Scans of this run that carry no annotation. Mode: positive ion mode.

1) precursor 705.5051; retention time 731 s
323.0854	246
381.2956	28
425.3205	21
443.3326	472
446.3440	27
523.2985	999
705.4968	413

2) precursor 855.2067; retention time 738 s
53.0296	48
69.0621	47
79.9108	65
107.9794	56
124.1252	53
125.8799	57
227.2010	92
231.1378	53
235.8077	70
274.9626	58
299.7147	59
333.2416	83
371.2196	161
401.1682	59
529.7969	68
586.2012	63
596.6329	58
629.4167	318
641.5709	56
729.1435	63
741.5807	66
855.2026	999

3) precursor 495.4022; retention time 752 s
74.9395	24
95.0853	36
98.0732	21
123.1549	24
123.9366	22
131.0156	24
142.9393	45
185.0327	21
235.2789	24
274.8278	23
318.8637	23
427.2214	43
437.9065	22
495.4002	999

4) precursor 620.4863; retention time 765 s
84.0790	10
334.2340	90
335.2371	20
348.2495	191
349.2527	44
362.2651	480
363.2682	122
379.3302	19
385.3414	10
397.3389	13
620.4840	999

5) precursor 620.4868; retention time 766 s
281.2078	10
334.2344	85
335.2383	16
348.2502	226
349.2530	35
362.2657	454
363.2693	92
379.3312	19
620.4854	999

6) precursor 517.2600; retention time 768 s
488.2188	10
517.2582	999

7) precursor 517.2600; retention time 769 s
262.2519	10
263.2551	7
488.2179	9
517.2581	999

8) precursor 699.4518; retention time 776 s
684.4081	6
699.4475	999

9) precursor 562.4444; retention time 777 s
57.0066	11
66.9830	10
108.0085	12
123.9884	9
136.9775	10
228.1272	11
281.2932	29
282.2793	18
320.2161	20
334.2345	189
334.3152	11
348.2491	53
350.1812	11
370.9516	11
393.8373	12
488.2459	28
496.8753	10
502.2412	11
516.2452	154
562.4475	999

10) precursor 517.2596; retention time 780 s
488.2158	9
517.2578	999

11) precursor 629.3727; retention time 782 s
58.9910	197
63.0869	204
107.1419	224
110.9567	197
121.9557	206
139.9155	216
140.0698	225
152.8524	254
158.1902	246
173.8237	219
194.9330	223
222.8060	375
260.1646	268
276.7193	225
305.3376	225
308.9200	238
333.2756	305
474.9438	224
629.3637	999

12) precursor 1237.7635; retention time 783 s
99.1361	29
448.9467	51
629.3701	597
630.3745	999
631.3764	500
640.2471	31
670.3976	37
671.3968	38
672.4061	39
756.6603	38
810.9585	32
922.8462	34
1186.5785	34
1197.5691	42
1210.4094	31
1214.8574	32
1216.2231	37

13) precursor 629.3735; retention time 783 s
629.3707	999

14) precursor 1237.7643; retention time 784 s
56.9460	34
61.8977	37
101.9810	36
119.0276	37
144.8814	36
610.7266	37
626.0523	37
629.3696	444
630.3735	999
631.3780	505
718.7490	35
719.8732	62
919.3097	42
1215.7190	64

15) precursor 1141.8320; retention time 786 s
61.0141	16
71.9372	16
80.0309	19
87.0340	17
112.0710	16
121.0467	20
124.9890	18
153.8976	20
213.1460	19
235.2278	22
235.9711	20
297.9753	18
354.9825	20
379.1330	18
537.3187	36
645.0364	21
972.3422	22
1048.8419	18
1141.8273	999

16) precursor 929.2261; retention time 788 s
63.0434	48
113.0614	45
155.9187	47
161.8153	48
166.0893	47
227.1996	191
249.9107	53
291.8416	51
302.9518	51
313.1201	54
336.9929	53
345.2845	49
353.8788	55
373.3770	57
377.2490	48
533.3181	52
537.2928	90
574.2357	54
875.3726	50
929.2206	999

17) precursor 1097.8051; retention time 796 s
50.0630	17
57.0279	13
60.0653	14
62.0203	14
67.8856	15
69.9446	14
115.0997	13
125.8792	15
152.8419	17
214.0027	15
214.0833	15
315.7740	17
356.4031	16
458.4179	13
519.0332	15
625.8419	14
653.0328	14
691.2965	14
747.4736	15
780.7641	17
1097.7993	999

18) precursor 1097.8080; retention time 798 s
50.0201	14
118.8690	14
119.0257	16
137.1200	14
161.0674	14
178.0530	14
208.0217	14
208.9559	14
248.2282	16
263.7752	13
299.3347	25
309.2765	17
330.1484	15
349.7614	13
361.8224	14
362.8496	14
382.4629	16
399.7225	15
503.2837	16
653.7953	14
709.0613	13
746.5230	15
881.5148	14
895.8894	17
988.5070	17
1097.7991	999

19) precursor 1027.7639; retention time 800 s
52.0303	7
55.0168	8
66.0415	9
70.9682	8
72.0591	8
78.9645	8
110.8979	9
114.0540	9
176.1067	9
185.0301	9
206.1151	9
216.1087	9
248.0043	10
336.7036	10
484.8594	8
486.1289	10
539.7753	11
636.3223	11
715.2566	10
992.8628	11
1008.7454	10
1027.7581	999

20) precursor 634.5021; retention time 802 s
283.2622	14
348.2496	599
349.2529	117
362.2652	260
363.2686	53
634.4996	999

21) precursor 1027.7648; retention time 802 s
56.0606	10
86.0755	11
89.9330	11
128.0209	12
139.8958	11
150.9696	12
270.8023	11
333.0594	11
333.9686	13
344.3949	12
363.1603	11
364.9072	11
367.3157	11
436.8553	11
462.4885	12
474.2371	13
484.5680	13
545.3922	12
557.3588	11
568.5139	14
627.3020	11
810.5693	13
900.4404	13
904.3544	11
1027.7606	999

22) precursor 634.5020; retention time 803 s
84.0792	22
283.2621	53
309.2773	36
348.2497	535
349.2528	106
362.2653	307
363.2684	63
634.4996	999

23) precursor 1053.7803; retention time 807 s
53.0382	7
63.8970	6
64.0042	6
65.9002	6
113.8874	7
128.9850	7
141.9657	6
155.9400	7
159.9308	7
276.0581	7
396.7450	7
468.5623	8
500.4224	9
532.7631	8
627.6884	7
668.8121	7
689.6400	7
699.6539	8
768.6647	8
787.5033	8
846.5126	7
871.4874	11
952.5237	7
1053.7737	999

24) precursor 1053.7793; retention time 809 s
76.9423	7
80.0749	7
86.0164	9
108.1171	7
125.9081	7
141.8516	7
146.8868	8
165.8421	9
273.7440	8
285.0284	7
341.1129	12
352.8299	7
377.8487	9
413.7453	8
453.4142	8
476.3427	8
559.6918	8
581.7955	8
598.9589	8
651.9744	8
704.0667	8
913.6390	8
974.8605	9
1053.7731	999

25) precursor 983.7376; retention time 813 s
53.0771	9
54.9937	9
97.9538	8
119.1342	7
144.0242	9
163.0524	10
176.1263	9
177.9407	8
286.8635	8
401.4715	8
447.0405	9
571.2821	8
755.8578	12
983.7312	999

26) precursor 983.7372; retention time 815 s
71.8934	9
80.9592	9
152.0217	10
157.0686	9
160.9663	9
198.0191	9
225.9763	9
313.2002	8
373.4046	10
382.0249	9
499.0047	9
513.4627	10
633.9681	9
766.3976	9
774.0859	10
837.4240	10
910.5851	9
983.7314	999

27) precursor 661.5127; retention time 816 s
84.0802	32
279.0606	12
307.2626	18
309.2774	101
311.2929	26
399.3073	73
400.3126	15
419.2851	573
419.3235	39
420.2880	131
433.2982	15
479.2725	269
480.2758	64
661.5089	999

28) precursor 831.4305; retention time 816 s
167.0545	27
239.0946	38
270.9848	246
273.1794	103
288.9951	47
299.0590	47
307.2240	20
321.1786	133
329.0268	147
355.0682	62
359.0266	37
501.2780	23
555.2183	999
556.2213	240
603.2183	617
604.2217	202
831.4243	559

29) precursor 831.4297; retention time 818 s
230.9921	22
239.0934	27
270.9846	235
273.1791	105
288.9945	31
299.0607	28
321.1784	134
322.1808	28
329.0261	131
355.0688	41
555.2183	999
556.2216	252
603.2180	688
604.2217	186
831.4249	692

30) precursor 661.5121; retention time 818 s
84.0803	101
279.0591	71
307.2609	25
309.2776	131
311.2924	43
397.3427	36
399.3072	296
399.3547	24
400.3090	34
405.2239	21
405.3073	48
419.2802	393
419.3321	239
420.2816	70
420.3349	59
479.2725	999
480.2752	120
489.3546	32
661.5217	801

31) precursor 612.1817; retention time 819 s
91.0568	378
114.0728	128
149.0443	98
167.0548	273
169.0513	66
221.0832	101
239.0941	560
240.0947	165
241.0912	267
255.2310	69
268.9768	77
270.9748	63
283.2622	506
284.2656	515
285.0084	207
285.2688	91
286.0090	77
287.0086	159
299.0607	385
300.0611	159
301.0582	322
303.0188	119
304.0206	54
305.0171	101
312.2971	52
346.9733	79
355.0685	596
356.0692	372
357.0666	999
373.0785	119
374.0791	64
375.0771	178
417.0340	89
418.9944	56
419.9933	54
420.9919	215

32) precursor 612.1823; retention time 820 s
91.0568	372
114.0728	120
149.0443	81
167.0547	246
169.0516	60
221.0829	101
239.0942	532
240.0947	148
241.0912	221
255.2312	102
268.9782	76
270.9750	65
283.2622	671
284.2656	680
285.0086	194
285.2684	141
286.0089	75
287.0089	153
288.9853	60
299.0608	344
300.0612	153
301.0585	319
303.0190	125
305.0183	83
311.2935	59
312.2976	60
346.9723	60
355.0688	540
356.0695	342
357.0667	999
373.0794	126
375.0764	177
417.0321	79
418.9936	59
419.9932	60
420.9913	196

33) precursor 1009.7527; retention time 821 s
53.0275	5
54.9850	5
58.0698	6
76.0708	5
77.8969	9
99.0855	6
159.1518	6
180.0372	6
237.7302	7
312.0387	6
326.2721	6
328.2313	6
334.2939	6
402.0420	7
416.3390	7
480.8770	7
497.9159	7
941.8290	7
1009.7469	999

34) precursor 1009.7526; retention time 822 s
58.0391	7
72.8776	6
72.8809	6
78.8855	6
173.0113	7
296.8612	7
355.6674	7
407.0634	8
430.1587	7
448.4200	7
548.0446	7
576.4807	7
683.3183	7
756.9988	8
1000.3104	7
1009.7477	999

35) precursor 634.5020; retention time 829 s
374.2646	12
392.2755	370
393.2789	73
616.4894	29
617.4846	8
634.4992	999

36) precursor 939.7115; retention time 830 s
57.9283	7
61.9479	7
73.9760	8
100.8869	8
105.1243	8
105.8761	9
143.8712	8
272.1135	9
580.6332	9
593.4372	10
680.9760	9
802.0144	8
939.7069	999

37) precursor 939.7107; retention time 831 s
118.1229	8
148.0448	8
166.9288	7
188.9602	9
254.1275	8
267.7396	8
314.7078	8
365.8523	7
450.1555	8
465.1806	9
465.7954	8
722.6778	9
746.6638	8
939.7064	999

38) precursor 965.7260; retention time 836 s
58.9886	8
65.8950	8
66.9488	8
109.9747	8
116.1578	8
126.9230	10
157.0768	9
179.8153	9
186.1242	8
271.3169	8
336.2170	9
351.9513	9
357.4425	8
553.5159	9
627.6495	9
658.3389	9
927.1005	8
965.7213	999

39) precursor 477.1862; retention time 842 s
51.9881	26
66.0957	32
69.0244	26
72.9699	29
76.9980	40
77.1090	32
94.1089	28
102.8974	36
107.8585	34
126.9170	32
127.9002	31
144.9307	30
150.9266	29
163.1889	34
194.0336	30
194.8148	39
390.6751	32
411.1265	139
413.1396	49
417.1459	34
422.3169	39
431.1513	278
434.1367	66
436.1548	51
449.1633	999
454.1686	363
458.8804	34
472.1799	449
477.1852	151

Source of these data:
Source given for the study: environmental samples
MS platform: LTQ Orbitrap Elite
Method: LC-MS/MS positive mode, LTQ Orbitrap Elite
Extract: PPL solid-phase extraction
Latitude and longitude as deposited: 32.54 N, 117.13 W
Material: seawater or river water
Site: Border Field
Setting: surf zone
Dataset: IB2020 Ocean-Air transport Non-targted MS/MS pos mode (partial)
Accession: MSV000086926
